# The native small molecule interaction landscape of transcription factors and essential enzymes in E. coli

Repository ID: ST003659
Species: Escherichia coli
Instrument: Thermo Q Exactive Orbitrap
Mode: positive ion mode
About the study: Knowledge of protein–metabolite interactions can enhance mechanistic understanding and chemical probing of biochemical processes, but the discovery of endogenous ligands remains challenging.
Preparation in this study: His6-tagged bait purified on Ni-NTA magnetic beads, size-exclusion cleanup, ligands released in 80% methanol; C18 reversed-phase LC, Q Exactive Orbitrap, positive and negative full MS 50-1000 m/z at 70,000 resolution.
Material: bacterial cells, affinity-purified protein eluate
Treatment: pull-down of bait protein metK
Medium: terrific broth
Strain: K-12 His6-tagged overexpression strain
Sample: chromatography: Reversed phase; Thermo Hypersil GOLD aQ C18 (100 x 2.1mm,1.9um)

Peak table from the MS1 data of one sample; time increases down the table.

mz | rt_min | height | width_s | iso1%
187.113 | 0.13 | 5.2e4 | 10 | -
246.077 | 0.16 | 5.0e4 | 31 | -
286.866 | 0.20 | 3.3e4 | 5 | -
262.882 | 0.22 | 4.4e4 | 19 | -
224.881 | 0.35 | 3.5e4 | 21 | -
264.789 | 0.35 | 2.9e4 | 14 | -
255.069 | 0.37 | 2.9e4 | 8 | -
430.948 | 0.41 | 3.9e4 | 6 | -
222.042 | 0.41 | 3.7e4 | 15 | -
403.980 | 0.41 | 3.5e4 | 14 | -
162.906 | 0.41 | 3.1e4 | 26 | -
132.138 | 0.43 | 4.9e4 | 27 | -
152.070 | 0.52 | 3.0e4 | 6 | -
204.246 | 0.52 | 2.9e4 | 26 | -
181.100 | 0.52 | 2.1e4 | 17 | -
111.092 | 0.54 | 4.8e4 | 9 | -
162.021 | 0.58 | 2.2e4 | 8 | -
1391.367 | 0.61 | 3.1e4 | 9 | -
309.168 | 0.63 | 7.6e4 | 26 | -
375.138 | 0.63 | 4.5e4 | 15 | -
224.881 | 0.63 | 3.8e4 | 21 | -
133.974 | 0.63 | 2.8e4 | 10 | -
246.077 | 0.63 | 2.6e4 | 10 | -
235.332 | 0.65 | 5.3e4 | 15 | -
367.148 | 0.65 | 4.5e4 | 19 | -
329.246 | 0.65 | 4.1e4 | 23 | -
877.816 | 0.65 | 3.6e4 | 17 | -
704.800 | 0.65 | 3.0e4 | 15 | -
118.225 | 0.65 | 2.3e4 | 14 | -
147.008 | 0.67 | 3.4e4 | 18 | -
235.335 | 0.69 | 6.7e4 | 37 | -
415.131 | 0.69 | 4.5e4 | 19 | -
159.149 | 0.69 | 4.5e4 | 26 | -
200.035 | 0.69 | 3.4e4 | 15 | -
162.906 | 0.69 | 2.4e4 | 9 | -
139.987 | 0.71 | 4.2e4 | 10 | -
575.916 | 0.73 | 3.8e4 | 10 | -
164.930 | 0.73 | 3.7e4 | 6 | -
196.070 | 0.73 | 2.6e4 | 39 | -
297.212 | 0.75 | 7.6e4 | 13 | -
443.973 | 0.78 | 5.0e4 | 30 | -
118.259 | 0.78 | 2.5e4 | 5 | -
1391.371 | 0.80 | 3.4e4 | 5 | -
219.078 | 0.80 | 2.6e4 | 5 | -
305.099 | 0.82 | 6.0e4 | 35 | -
352.032 | 0.82 | 5.1e4 | 24 | -
300.012 | 0.84 | 6.3e4 | 28 | -
152.070 | 0.88 | 7.1e4 | 10 | -
117.986 | 1.24 | 6.1e4 | 8 | -
185.888 | 1.24 | 5.7e4 | 14 | -
670.927 | 1.26 | 6.4e4 | 9 | -
122.096 | 1.28 | 7.0e4 | 19 | -
248.911 | 1.32 | 5.6e4 | 11 | -
319.894 | 1.34 | 5.2e4 | 10 | -
146.153 | 1.34 | 4.4e4 | 16 | -
204.250 | 1.36 | 6.9e4 | 7 | -
164.920 | 1.38 | 6.9e4 | 32 | -
111.065 | 1.40 | 5.5e4 | 25 | -
108.081 | 1.42 | 4.6e4 | 18 | -
384.011 | 1.44 | 6.7e4 | 7 | -
224.086 | 1.48 | 6.1e4 | 32 | -
302.228 | 1.50 | 6.7e4 | 26 | -
134.117 | 1.50 | 6.3e4 | 26 | -
132.138 | 1.50 | 5.5e4 | 10 | -
202.216 | 1.50 | 4.7e4 | 66 | -
302.003 | 1.52 | 6.2e4 | 28 | -
117.986 | 1.52 | 5.3e4 | 25 | -
531.147 | 1.54 | 7.7e4 | 14 | -
341.996 | 1.54 | 5.1e4 | 10 | -
159.149 | 1.56 | 5.1e4 | 20 | -
292.180 | 1.58 | 6.4e4 | 14 | -
112.073 | 1.58 | 5.2e4 | 9 | -
118.259 | 1.60 | 4.7e4 | 14 | -
120.132 | 1.60 | 3.0e4 | 10 | -
293.243 | 1.62 | 5.4e4 | 19 | -
128.914 | 1.64 | 4.1e4 | 13 | -
420.019 | 1.67 | 5.1e4 | 8 | -
381.876 | 1.69 | 5.1e4 | 15 | -
448.861 | 1.71 | 4.2e4 | 8 | -
884.791 | 1.73 | 5.6e4 | 19 | -
260.885 | 1.75 | 5.8e4 | 34 | -
822.791 | 1.75 | 4.9e4 | 16 | -
235.143 | 1.77 | 6.3e4 | 8 | -
408.868 | 1.77 | 5.3e4 | 17 | -
185.888 | 1.79 | 3.4e4 | 15 | -
738.809 | 1.81 | 5.1e4 | 27 | -
826.737 | 1.88 | 4.1e4 | 10 | -
327.855 | 1.90 | 4.6e4 | 31 | -
235.330 | 1.94 | 5.6e4 | 10 | -
159.149 | 1.94 | 3.9e4 | 64 | -
154.922 | 1.96 | 7.6e4 | 66 | -
204.250 | 1.96 | 6.1e4 | 42 | -
222.962 | 1.96 | 4.0e4 | 13 | -
118.090 | 2.05 | 7.2e4 | 6 | -
204.246 | 2.05 | 3.9e4 | 9 | -
146.925 | 2.07 | 5.1e4 | 32 | -
498.793 | 2.07 | 2.9e4 | 13 | -
326.858 | 2.09 | 7.5e4 | 49 | -
603.976 | 2.11 | 3.6e4 | 14 | -
676.809 | 2.11 | 3.0e4 | 12 | -
